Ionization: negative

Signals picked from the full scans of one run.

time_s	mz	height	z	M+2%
426	206.972	2.0e1	-	-
426	190.929	1.1e1	-	-
426	270.861	6.1e0	-	-
426	868.416	4.1e0	-	-
427	705.356	2.0e0	-	-
427	115.924	2.0e1	-	-
427	117.933	1.5e1	-	-
428	112.985	1.1e1	-	-
428	521.302	3.0e0	-	-
429	146.940	1.7e1	-	-
430	118.991	6.1e0	-	-
430	101.938	7.1e0	-	-
431	125.876	2.8e1	-	-
431	173.877	1.4e1	-	-
431	141.867	7.1e0	-	-
431	172.845	5.1e0	-	-
431	159.869	6.1e0	-	-
432	102.949	2.7e1	-	-
432	127.875	2.2e1	-	-
432	157.866	4.1e0	-	-
432	134.991	1.2e1	-	-
432	613.253	5.1e0	-	-
433	170.835	4.4e0	-	-
433	225.909	4.1e0	-	-
433	117.928	1.4e1	-	-
433	183.015	1.4e1	-	-
433	130.884	2.0e0	-	-
434	218.871	1.1e1	-	-
434	262.866	1.1e1	-	-
434	150.910	4.1e0	-	-
435	134.889	9.1e0	-	-
436	100.933	1.7e1	-	-
436	178.984	1.2e1	-	-
437	173.875	1.9e1	-	-
438	125.876	2.2e1	-	-
438	114.937	1.1e1	-	-
438	129.874	7.1e0	-	-
438	118.996	4.8e0	-	-
439	183.015	1.1e1	-	-
439	152.912	5.1e0	-	-
439	207.831	4.1e0	-	-
440	199.864	7.1e0	-	-
440	141.873	6.2e0	-	-
441	118.925	5.5e0	-	-
441	206.979	1.7e1	-	-
441	101.940	9.8e0	-	-
441	559.340	2.0e0	-	-
442	134.893	1.0e1	-	-
442	135.903	9.9e0	-	-
443	187.856	8.1e0	-	-
443	170.843	3.0e0	-	-
444	144.927	1.3e1	-	-
444	136.903	4.1e0	-	-
445	145.931	1.4e1	-	-
445	160.849	1.1e1	-	-
445	144.922	1.1e1	-	-
445	118.992	1.0e1	-	-
445	136.888	1.0e1	-	-
445	187.978	9.8e0	-	-
445	186.882	6.1e0	-	-
445	152.908	3.0e0	-	-
445	134.987	1.1e1	-	-
445	101.934	8.1e0	-	-
445	153.873	7.1e0	-	-
446	127.875	1.7e1	-	-
446	134.899	1.1e1	-	-
446	118.940	6.1e0	-	-
446	183.022	1.5e1	-	-
446	162.984	1.3e1	-	-
448	103.922	1.4e1	-	-
448	114.934	1.0e1	-	-
449	162.847	1.3e1	-	-
450	122.899	6.1e0	-	-
450	459.149	9.1e0	-	-
450	225.896	4.8e0	-	-
451	115.922	3.0e1	-	-
451	187.982	5.1e0	-	-
451	329.238	1.2e1	-	-
452	134.890	1.2e1	-	-
452	178.980	8.8e0	-	-
452	103.918	1.5e1	-	-
452	163.848	7.1e0	-	-
453	183.014	1.2e1	-	-
453	143.868	5.1e0	-	-
453	147.891	3.0e0	-	-
453	146.941	1.4e1	-	-
453	195.810	5.1e0	-	-
454	217.869	6.1e0	-	-
454	173.874	1.6e1	-	-
454	469.790	5.3e0	-	-
455	532.730	3.0e0	-	-
455	187.841	3.0e0	-	-
456	114.938	8.1e0	-	-
456	755.524	2.0e0	-	-
456	206.976	2.0e1	-	-
456	151.881	5.9e0	-	-
456	112.986	5.1e0	-	-
457	117.928	1.9e1	-	-
457	134.988	1.1e1	-	-
457	577.078	8.1e0	-	-
457	189.875	3.0e0	-	-
457	145.932	1.4e1	-	-
458	459.744	2.0e0	-	-
459	103.924	1.4e1	-	-
459	603.342	6.1e0	-	-
459	178.984	5.7e0	-	-
459	125.875	2.6e1	-	-
460	102.949	2.8e1	-	-
460	136.887	6.1e0	-	-
460	144.927	8.9e0	-	-
460	123.904	7.8e0	-	-
461	146.938	1.6e1	-	-
461	159.876	1.3e1	-	-
461	117.929	2.1e1	-	-
461	162.989	1.4e1	-	-
462	112.984	6.5e0	-	-
462	195.918	6.1e0	-	-
462	136.913	6.1e0	-	-
462	118.017	3.0e0	-	-
462	134.896	1.2e1	-	-
462	118.933	9.6e0	-	-
462	174.877	8.9e0	-	-
462	101.940	7.1e0	-	-
463	100.935	1.9e1	-	-
463	160.842	1.0e1	-	-
464	143.989	5.1e0	-	-
464	163.906	3.0e0	-	-
464	134.986	9.1e0	-	-
464	1934.855	2.0e0	-	-
464	543.735	2.0e0	-	-
465	172.874	6.1e0	-	-
465	123.901	1.1e1	-	-
465	218.873	8.1e0	-	-
465	640.657	2.0e0	-	-
466	262.864	1.1e1	-	-
466	165.860	3.0e0	-	-
466	190.929	6.1e0	-	-
466	153.881	5.1e0	-	-
467	117.932	2.1e1	-	-
467	172.840	6.0e0	-	-
467	206.847	5.1e0	-	-
467	557.294	4.1e0	-	-
467	202.923	2.0e0	-	-
468	122.891	7.1e0	-	-
468	197.804	6.1e0	-	-
468	190.929	6.1e0	-	-
468	114.931	5.5e0	-	-
468	127.922	2.0e0	-	-
469	206.975	2.4e1	-	-
469	162.987	1.5e1	-	-
469	144.925	1.3e1	-	-
470	145.936	1.3e1	-	-
470	155.876	3.0e0	-	-
470	190.876	5.1e0	-	-
471	162.843	1.2e1	-	-
471	135.903	1.2e1	-	-
471	562.112	7.2e0	-	-
471	227.900	2.0e0	-	-
471	118.993	9.1e0	-	-
472	563.113	1.5e1	-	-
472	155.876	3.0e0	-	-
472	103.923	1.7e1	-	-
472	229.027	6.1e0	-	-
473	183.018	1.0e1	-	-
473	128.928	4.1e0	-	-
473	160.851	1.1e1	-	-
473	154.945	4.1e0	-	-
473	552.083	2.0e0	-	-
474	195.812	6.1e0	-	-
474	126.944	3.0e0	-	-
474	694.417	3.0e0	-	-
474	105.940	2.0e0	-	-
474	134.991	1.4e1	-	-
474	518.113	3.0e0	-	-
474	1281.046	2.0e0	-	-
475	100.933	1.9e1	-	-
475	127.875	1.5e1	-	-
475	123.898	8.0e0	-	-
475	209.829	6.1e0	-	-
476	115.922	3.1e1	-	-
476	134.895	1.6e1	-	-
476	118.998	1.1e1	-	-
476	180.893	7.8e0	-	-
476	195.825	7.1e0	-	-
477	127.870	1.8e1	-	-
477	101.945	7.4e0	-	-
477	117.928	2.1e1	-	-
477	126.934	4.1e0	-	-
478	102.951	2.3e1	-	-
478	218.872	1.0e1	-	-
478	197.810	8.1e0	-	-
478	235.920	5.1e0	-	-
478	173.875	1.6e1	-	-
478	118.935	7.1e0	-	-
478	147.896	6.1e0	-	-
479	115.924	2.9e1	-	-
479	178.984	1.1e1	-	-
479	563.117	3.1e1	-	-
479	174.882	1.2e1	-	-
479	122.899	6.8e0	-	-
480	562.109	3.5e1	-	-
480	100.937	1.7e1	-	-
480	118.994	7.1e0	-	-
480	174.831	4.1e0	-	-
480	517.111	1.6e1	-	-
481	123.901	9.1e0	-	-
481	178.839	6.1e0	-	-
482	114.938	1.0e1	-	-
483	183.019	1.3e1	-	-
483	162.981	1.0e1	-	-
483	534.118	1.3e1	-	-
484	141.869	7.0e0	-	-
484	137.904	3.0e0	-	-
484	635.032	3.0e0	-	-
484	144.921	1.0e1	-	-
484	119.919	6.0e0	-	-
484	104.932	3.0e0	-	-
484	885.429	3.0e0	-	-
485	145.931	1.3e1	-	-
485	178.978	1.0e1	-	-
486	134.898	1.7e1	-	-
486	101.945	5.1e0	-	-
486	199.846	5.1e0	-	-
486	188.854	3.9e0	-	-
488	100.940	1.8e1	-	-
488	118.992	7.7e0	-	-
488	147.894	3.4e0	-	-
488	146.941	1.5e1	-	-
488	178.980	8.1e0	-	-
488	190.934	6.1e0	-	-
488	129.871	6.1e0	-	-
488	168.837	4.5e0	-	-
489	562.101	2.2e1	-	-
489	183.015	1.4e1	-	-
489	555.293	5.1e0	-	-
489	125.932	1.4e1	-	-
490	187.978	5.1e0	-	-
490	103.924	1.7e1	-	-
490	135.906	1.0e1	-	-
490	215.872	8.1e0	-	-
490	217.873	7.1e0	-	-
490	195.814	6.1e0	-	-
490	124.891	5.1e0	-	-
491	143.875	8.1e0	-	-
492	134.895	1.3e1	-	-
492	142.936	2.0e0	-	-
492	114.938	1.2e1	-	-
492	112.981	5.1e0	-	-
492	385.098	4.1e0	-	-
493	134.988	1.0e1	-	-
493	352.862	1.0e1	-	-
494	160.897	3.0e0	-	-
494	153.875	5.6e0	-	-
494	151.931	3.0e0	-	-
495	164.845	5.1e0	-	-
495	151.873	4.1e0	-	-
495	146.937	1.5e1	-	-
495	122.890	7.1e0	-	-
495	123.906	5.1e0	-	-
496	221.846	3.0e0	-	-
496	118.926	6.3e0	-	-
496	402.821	2.0e0	-	-
497	162.984	1.6e1	-	-
497	102.950	3.6e1	-	-
497	162.841	1.3e1	-	-
497	134.900	1.3e1	-	-
497	169.899	4.1e0	-	-
497	130.892	4.1e0	-	-
498	368.988	4.1e0	-	-
498	117.929	2.1e1	-	-
498	262.860	8.1e0	-	-
499	103.922	1.4e1	-	-
499	305.082	3.0e0	-	-
500	183.013	1.2e1	-	-
500	118.997	6.1e0	-	-
500	190.923	7.1e0	-	-
500	104.926	7.1e0	-	-
501	171.887	8.1e0	-	-
501	126.880	5.1e0	-	-
501	129.938	5.1e0	-	-
501	123.897	1.0e1	-	-
501	187.844	4.1e0	-	-
501	567.129	2.0e0	-	-
502	144.926	1.4e1	-	-
502	160.842	1.3e1	-	-
502	161.858	1.1e1	-	-
502	205.848	9.1e0	-	-
502	1013.431	3.0e0	-	-
503	170.874	6.1e0	-	-
503	333.801	4.1e0	-	-
503	655.653	2.0e0	-	-
503	113.922	2.0e0	-	-
503	125.876	3.2e1	-	-
503	183.017	1.3e1	-	-
503	119.919	4.1e0	-	-
503	110.951	2.0e0	-	-
504	134.895	1.5e1	-	-
504	217.867	1.0e1	-	-
504	125.933	9.8e0	-	-
504	511.263	1.0e1	-	-
504	223.035	4.1e0	-	-
505	174.879	1.2e1	-	-
505	207.835	9.1e0	-	-
505	405.277	7.1e0	-	-
505	129.878	4.1e0	-	-
505	103.919	1.5e1	-	-
505	185.876	3.0e0	-	-
506	178.983	1.2e1	-	-
506	114.937	1.0e1	-	-
506	112.986	7.5e0	-	-
506	153.875	6.2e0	-	-
506	197.870	3.0e0	-	-
507	146.943	1.5e1	-	-
507	934.459	3.0e0	-	-
507	646.163	2.0e0	-	-
507	206.979	1.8e1	-	-
507	161.866	1.1e1	-	-
507	172.869	8.1e0	-	-
507	163.856	8.1e0	-	-
507	316.893	3.0e0	-	-
508	157.869	7.1e0	-	-
508	120.903	3.0e0	-	-
508	1286.650	2.0e0	-	-
508	103.924	1.7e1	-	-
509	100.933	2.5e1	-	-
509	113.928	6.1e0	-	-
509	218.874	6.1e0	-	-
509	123.896	5.5e0	-	-
510	105.942	4.1e0	-	-
510	188.852	6.1e0	-	-
510	122.889	6.1e0	-	-
510	129.865	3.0e0	-	-
511	161.874	1.2e1	-	-
511	197.812	1.0e1	-	-
511	183.025	8.7e0	-	-
512	114.933	9.1e0	-	-
512	127.941	3.0e0	-	-
512	172.839	8.9e0	-	-
512	101.933	8.5e0	-	-
512	153.881	5.1e0	-	-
513	125.934	1.1e1	-	-
513	189.871	7.1e0	-	-
513	154.949	4.1e0	-	-
513	649.148	3.0e0	-	-
513	207.839	7.8e0	-	-
513	151.872	5.1e0	-	-
513	343.713	3.0e0	-	-
514	278.855	2.0e0	-	-
514	114.938	1.2e1	-	-
514	162.982	1.1e1	-	-
514	178.986	8.1e0	-	-
515	137.011	3.4e1	-	-
515	134.899	1.6e1	-	-
515	144.925	1.4e1	-	-
515	252.833	3.8e0	-	-
516	162.843	1.3e1	-	-
516	153.879	6.1e0	-	-
517	174.883	1.3e1	-	-
517	184.025	2.0e0	-	-
517	806.517	2.0e0	-	-
518	198.869	2.0e0	-	-
518	134.894	1.5e1	-	-
518	152.902	5.2e0	-	-
518	162.937	4.1e0	-	-
519	137.014	3.5e1	-	-
519	101.943	8.7e0	-	-
519	143.864	4.3e0	-	-
519	207.849	3.0e0	-	-
519	103.920	1.5e1	-	-
519	496.750	2.0e0	-	-
520	125.877	3.5e1	-	-
520	1130.289	3.0e0	-	-
520	148.907	3.0e0	-	-
520	175.886	2.0e0	-	-
520	126.937	2.0e0	-	-
521	217.866	9.1e0	-	-
521	180.859	6.1e0	-	-
521	136.864	5.1e0	-	-
521	146.937	1.7e1	-	-
521	162.886	3.0e0	-	-
521	265.813	3.0e0	-	-
522	137.011	3.7e1	-	-
522	127.873	2.2e1	-	-
522	173.870	6.8e0	-	-
522	136.896	6.1e0	-	-
522	216.865	5.1e0	-	-
522	119.917	3.0e0	-	-
522	806.517	2.0e0	-	-
522	120.904	2.0e0	-	-
522	218.874	8.1e0	-	-
522	177.844	5.1e0	-	-
522	151.927	4.1e0	-	-
522	270.800	3.0e0	-	-
522	155.861	3.0e0	-	-
523	161.851	6.1e0	-	-
523	151.874	4.1e0	-	-
523	1180.350	3.0e0	-	-
523	135.901	9.7e0	-	-
523	123.903	8.1e0	-	-
524	115.922	3.8e1	-	-
